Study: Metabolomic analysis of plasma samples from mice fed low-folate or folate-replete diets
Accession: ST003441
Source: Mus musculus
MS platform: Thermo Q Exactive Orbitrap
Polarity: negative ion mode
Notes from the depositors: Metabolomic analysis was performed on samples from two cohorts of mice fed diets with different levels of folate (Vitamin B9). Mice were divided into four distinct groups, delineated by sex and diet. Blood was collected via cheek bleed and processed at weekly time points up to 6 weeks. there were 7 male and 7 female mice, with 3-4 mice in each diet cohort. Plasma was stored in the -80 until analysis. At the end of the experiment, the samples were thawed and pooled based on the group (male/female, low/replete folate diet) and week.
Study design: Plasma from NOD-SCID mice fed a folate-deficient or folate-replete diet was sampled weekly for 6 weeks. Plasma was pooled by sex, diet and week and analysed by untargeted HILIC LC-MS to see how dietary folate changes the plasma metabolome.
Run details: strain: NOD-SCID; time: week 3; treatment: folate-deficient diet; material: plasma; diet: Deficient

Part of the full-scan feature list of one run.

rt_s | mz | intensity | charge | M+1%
621 | 74.994 | 4.9e4 | - | -
621 | 503.162 | 4.0e4 | - | -
621 | 272.003 | 3.5e4 | - | -
621 | 292.768 | 3.4e4 | - | -
622 | 95.980 | 2.5e5 | - | -
622 | 303.132 | 2.2e5 | 1 | 12
622 | 133.015 | 1.7e5 | - | -
622 | 217.036 | 6.6e4 | - | -
622 | 337.899 | 5.3e4 | - | -
623 | 251.004 | 1.3e5 | - | -
623 | 328.982 | 8.8e4 | - | -
623 | 406.903 | 5.5e4 | - | -
623 | 396.866 | 5.1e4 | - | -
623 | 169.015 | 4.3e4 | - | -
623 | 154.015 | 4.0e4 | - | -
623 | 298.047 | 3.3e4 | - | -
623 | 278.999 | 3.2e4 | - | -
625 | 292.892 | 3.0e5 | - | -
625 | 205.833 | 2.7e5 | - | -
625 | 174.955 | 2.4e5 | - | -
625 | 310.903 | 1.9e5 | - | -
625 | 222.008 | 1.6e5 | - | -
625 | 233.925 | 1.5e5 | - | -
625 | 156.944 | 1.3e5 | - | -
625 | 357.105 | 1.1e5 | - | -
625 | 259.921 | 5.1e4 | - | -
625 | 606.076 | 4.9e4 | - | -
625 | 172.026 | 4.2e4 | - | -
625 | 250.008 | 4.0e4 | - | -
625 | 398.973 | 3.7e4 | - | -
625 | 244.906 | 3.4e4 | - | -
625 | 249.062 | 3.2e4 | - | -
626 | 188.940 | 9.2e4 | - | -
626 | 204.914 | 7.1e4 | - | -
626 | 258.039 | 5.4e4 | - | -
626 | 137.025 | 4.8e4 | - | -
626 | 168.991 | 3.9e4 | - | -
626 | 94.978 | 3.6e4 | - | -
626 | 297.918 | 3.2e4 | - | -
626 | 172.951 | 3.1e4 | - | -
627 | 276.932 | 9.4e4 | - | -
627 | 206.047 | 8.0e4 | - | -
627 | 335.903 | 5.5e4 | - | -
627 | 220.937 | 5.5e4 | - | -
627 | 206.950 | 4.4e4 | - | -
627 | 312.012 | 3.6e4 | - | -
627 | 275.936 | 3.3e4 | - | -
628 | 277.057 | 2.1e5 | 1 | 14
628 | 228.932 | 1.0e5 | - | -
628 | 140.978 | 5.7e4 | - | -
628 | 380.863 | 3.2e4 | - | -
629 | 336.899 | 2.1e5 | - | -
629 | 194.940 | 1.5e5 | - | -
629 | 298.914 | 9.7e4 | - | -
629 | 134.973 | 9.5e4 | - | -
629 | 358.881 | 8.3e4 | - | -
629 | 260.024 | 6.9e4 | - | -
629 | 180.959 | 6.3e4 | - | -
629 | 222.916 | 5.9e4 | - | -
629 | 460.974 | 5.5e4 | - | -
629 | 134.961 | 4.9e4 | - | -
629 | 328.926 | 4.2e4 | - | -
629 | 296.764 | 3.3e4 | - | -
629 | 246.930 | 3.1e4 | - | -
629 | 398.874 | 3.1e4 | - | -
630 | 162.961 | 1.4e5 | - | -
630 | 284.974 | 8.2e4 | - | -
630 | 389.986 | 7.7e4 | - | -
630 | 257.925 | 7.1e4 | - | -
630 | 156.955 | 6.9e4 | - | -
630 | 364.986 | 6.6e4 | - | -
630 | 280.903 | 6.4e4 | - | -
630 | 320.896 | 5.4e4 | - | -
630 | 140.966 | 4.8e4 | - | -
630 | 443.963 | 4.3e4 | - | -
630 | 234.933 | 3.5e4 | - | -
632 | 390.982 | 3.5e5 | 1 | 14
632 | 85.030 | 2.3e5 | - | -
632 | 122.968 | 1.0e5 | - | -
632 | 231.051 | 6.3e4 | - | -
632 | 77.970 | 3.2e4 | - | -
633 | 111.009 | 3.6e5 | 1 | 6
633 | 189.041 | 1.9e5 | 1 | 10
633 | 157.015 | 8.9e4 | - | -
633 | 171.030 | 8.3e4 | - | -
633 | 408.993 | 6.1e4 | - | -
633 | 312.109 | 5.3e4 | - | -
633 | 313.005 | 4.7e4 | - | -
634 | 258.921 | 2.8e5 | - | -
634 | 442.963 | 2.5e5 | - | -
634 | 99.009 | 2.2e5 | - | -
634 | 253.050 | 1.4e5 | - | -
634 | 282.108 | 1.2e5 | - | -
634 | 307.152 | 8.1e4 | - | -
634 | 520.940 | 7.6e4 | - | -
634 | 294.994 | 6.8e4 | - | -
634 | 116.960 | 4.0e4 | - | -
634 | 275.032 | 3.7e4 | - | -
634 | 192.974 | 3.4e4 | - | -
634 | 186.115 | 3.1e4 | - | -
